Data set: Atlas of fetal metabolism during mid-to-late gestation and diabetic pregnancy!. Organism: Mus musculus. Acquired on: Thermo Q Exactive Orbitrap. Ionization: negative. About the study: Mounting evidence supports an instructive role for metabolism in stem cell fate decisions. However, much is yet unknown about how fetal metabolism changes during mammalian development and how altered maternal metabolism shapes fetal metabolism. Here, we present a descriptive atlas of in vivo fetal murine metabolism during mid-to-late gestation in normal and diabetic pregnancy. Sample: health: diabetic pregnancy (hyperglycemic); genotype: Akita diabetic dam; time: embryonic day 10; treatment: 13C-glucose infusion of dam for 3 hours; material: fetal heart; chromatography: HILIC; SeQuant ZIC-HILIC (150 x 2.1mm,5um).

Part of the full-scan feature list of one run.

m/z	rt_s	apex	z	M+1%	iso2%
412.8479	922	1.4e4	-	-	-
436.8265	922	1.3e4	-	-	-
316.0443	922	1.2e4	-	-	-
260.8794	922	1.2e4	-	-	-
432.8151	922	1.1e4	-	-	-
199.0968	922	1.1e4	-	-	-
282.9108	922	1.1e4	-	-	-
246.9295	925	1.4e5	1	15	20
271.9078	925	2.3e4	-	-	-
227.9152	925	2.1e4	-	-	-
337.8792	925	1.9e4	-	-	-
250.1444	925	1.7e4	-	-	-
206.9106	925	1.6e4	-	-	-
326.8511	925	1.4e4	-	-	-
282.9038	925	1.1e4	-	-	-
113.0595	925	1.1e4	-	-	-
244.9054	929	1.8e5	-	-	-
182.9564	929	9.8e4	-	-	-
182.9873	929	8.4e4	-	-	-
312.0109	929	7.6e4	-	-	-
306.8970	929	5.5e4	-	-	-
234.9444	929	4.2e4	-	-	-
288.8951	929	3.8e4	-	-	-
247.9116	929	2.9e4	-	-	-
426.8556	929	2.7e4	-	-	-
316.8927	929	2.2e4	-	-	-
300.9028	929	2.1e4	-	-	-
300.8940	929	1.9e4	-	-	-
454.8389	929	1.7e4	-	-	-
330.9126	929	1.3e4	-	-	-
542.7910	929	1.2e4	-	-	-
328.8786	932	1.3e5	-	-	-
312.9014	932	7.4e4	-	-	-
264.9081	932	6.0e4	-	-	-
377.9824	932	5.8e4	-	-	-
352.8937	932	5.3e4	-	-	-
330.8800	932	3.6e4	-	-	-
448.8361	932	2.8e4	-	-	-
238.9126	932	2.7e4	-	-	-
146.9648	932	2.5e4	-	-	-
286.9221	932	2.4e4	-	-	-
429.8373	932	2.1e4	-	-	-
333.8795	932	2.0e4	-	-	-
335.8820	932	1.9e4	-	-	-
483.9463	932	1.7e4	-	-	-
291.8949	936	1.6e5	-	-	-
416.8415	936	1.5e5	-	-	-
182.9554	936	1.0e5	-	-	-
372.8929	936	1.0e5	-	-	-
394.8496	936	9.9e4	-	-	-
311.8907	936	9.7e4	-	-	-
303.9020	936	9.6e4	-	-	-
250.9202	936	8.9e4	-	-	-
332.9008	936	8.1e4	-	-	-
438.8642	936	7.5e4	-	-	-
434.8422	936	7.2e4	-	-	-
370.8721	936	5.8e4	-	-	-
500.8127	936	5.4e4	-	-	-
418.8659	936	4.6e4	-	-	-
283.9060	936	4.4e4	-	-	-
258.9088	936	4.4e4	-	-	-
378.8728	936	4.3e4	-	-	-
436.8441	936	4.1e4	-	-	-
239.9290	936	3.8e4	-	-	-
417.9747	936	2.8e4	-	-	-
405.8456	936	2.4e4	-	-	-
372.8597	936	1.7e4	-	-	-
344.8763	939	1.3e5	-	-	-
450.8410	939	1.3e5	-	-	-
397.8585	939	1.2e5	-	-	-
417.8546	939	1.1e5	-	-	-
356.8843	939	1.0e5	-	-	-
409.8665	939	1.0e5	-	-	-
364.8724	939	9.7e4	-	-	-
336.8884	939	9.7e4	-	-	-
556.8045	939	7.7e4	-	-	-
503.8229	939	7.4e4	-	-	-
523.8188	939	7.4e4	-	-	-
373.8846	939	7.3e4	-	-	-
462.8486	939	7.3e4	-	-	-
470.8362	939	7.2e4	-	-	-
515.8300	939	7.1e4	-	-	-
495.8344	939	7.0e4	-	-	-
442.8519	939	6.8e4	-	-	-
366.8850	939	6.6e4	-	-	-
389.8696	939	6.2e4	-	-	-
576.8008	939	5.8e4	-	-	-
384.8754	939	5.0e4	-	-	-
478.8567	939	4.1e4	-	-	-
313.9021	939	3.3e4	-	-	-
432.8581	939	2.9e4	-	-	-
555.8070	939	2.6e4	-	-	-
406.8689	939	1.8e4	-	-	-
182.9355	942	1.2e5	-	-	-
419.8658	942	6.4e4	-	-	-
505.8332	942	6.2e4	-	-	-
609.7881	942	5.6e4	-	-	-
538.8201	942	5.2e4	-	-	-
101.9795	942	5.1e4	-	-	-
452.8514	942	5.0e4	-	-	-
485.8373	942	4.8e4	-	-	-
182.9965	942	4.5e4	-	-	-
399.8697	942	4.4e4	-	-	-
346.8877	942	2.8e4	-	-	-
175.9319	942	2.4e4	-	-	-
654.7861	946	2.7e5	-	-	-
844.7203	946	1.8e5	-	-	-
802.7369	946	1.7e5	-	-	-
526.8268	946	1.6e5	-	-	-
100.9723	946	1.6e5	-	-	-
601.8027	946	1.3e5	-	-	-
767.4116	946	1.2e5	-	-	-
760.7498	946	1.1e5	-	-	-
838.0551	946	1.1e5	-	-	-
707.7677	946	1.1e5	-	-	-
122.9499	946	1.1e5	-	-	-
613.2969	946	8.6e4	-	-	-
560.3149	946	8.4e4	2	56	-
813.7331	946	8.1e4	-	-	-
643.7957	946	8.0e4	-	-	-
855.7234	946	7.3e4	-	-	-
82.9727	946	7.1e4	-	-	-
655.2872	946	5.1e4	-	-	-
683.4377	949	1.7e5	-	-	-
908.7033	949	1.6e5	-	-	-
789.4021	949	1.5e5	-	-	-
754.0808	949	1.5e5	-	-	-
877.7053	949	1.4e5	-	-	-
897.7028	949	1.3e5	-	-	-
732.0902	949	1.3e5	-	-	-
860.0447	949	1.2e5	-	-	-
696.7737	949	1.2e5	-	-	-
983.6690	949	1.1e5	-	-	-
866.7145	949	1.1e5	-	-	-
134.9843	949	1.1e5	-	-	-
873.3781	949	9.7e4	-	-	-
950.6850	949	9.5e4	-	-	-
772.2437	949	6.6e4	2	105	-
739.2586	949	6.1e4	2	96	-
686.2750	949	6.0e4	2	111	-
178.9744	949	4.4e4	-	-	-
184.9515	949	3.6e4	-	-	-
229.0251	953	8.6e4	-	-	-
580.3109	953	7.0e4	-	-	-
749.7593	953	6.9e4	-	-	-
160.9636	953	6.8e4	-	-	-
183.0286	953	6.2e4	-	-	-
188.8669	953	3.3e4	-	-	-
674.7950	953	3.1e4	-	-	-
122.9613	956	2.9e5	-	-	-
188.8701	956	2.5e5	-	-	-
101.0107	956	2.2e5	-	-	-
123.0015	956	2.2e5	-	-	-
791.7377	956	2.1e5	-	-	-
100.9806	956	2.1e5	-	-	-
440.8852	956	1.9e5	-	-	-
401.3690	956	1.9e5	-	-	-
188.9310	956	1.8e5	-	-	-
453.8492	956	1.8e5	-	-	-
368.3830	956	1.7e5	2	72	-
256.9263	956	1.5e5	-	-	-
228.8401	956	1.5e5	-	-	-
189.0068	956	1.5e5	-	-	-
99.0414	956	1.2e5	-	-	-
84.9893	956	1.1e5	-	-	-
825.7268	956	1.1e5	-	-	-
140.9711	956	1.0e5	-	-	-
166.8991	956	1.0e5	-	-	-
666.2786	956	9.9e4	2	54	-
206.8703	956	9.8e4	-	-	-
182.8963	956	9.7e4	-	-	-
184.9001	956	9.2e4	-	-	-
250.9392	956	9.0e4	-	-	-
652.7882	956	8.9e4	-	-	-
81.9896	956	8.9e4	-	-	-
719.2614	956	8.8e4	-	-	-
184.9751	956	8.0e4	-	-	-
122.9562	956	8.0e4	-	-	-
185.0338	956	7.3e4	-	-	-
162.9360	956	7.3e4	-	-	-
310.9343	956	7.1e4	-	-	-
449.8600	956	6.6e4	-	-	-
794.7268	956	6.4e4	-	-	-
149.9772	956	6.1e4	-	-	-
100.9924	956	6.1e4	-	-	-
115.0000	956	5.9e4	-	-	-
207.0287	956	5.9e4	-	-	-
758.7501	956	5.8e4	-	-	-
167.0139	956	5.7e4	-	-	-
140.9725	956	5.7e4	-	-	-
248.9961	956	5.6e4	-	-	-
590.8137	956	5.3e4	-	-	-
362.8908	956	5.0e4	-	-	-
158.9874	956	4.7e4	-	-	-
343.8957	959	2.9e5	-	-	-
182.9880	959	2.7e5	-	-	-
293.9194	959	2.5e5	-	-	-
165.9722	959	2.4e5	-	-	-
200.9564	959	2.4e5	-	-	-
190.9540	959	1.8e5	-	-	-
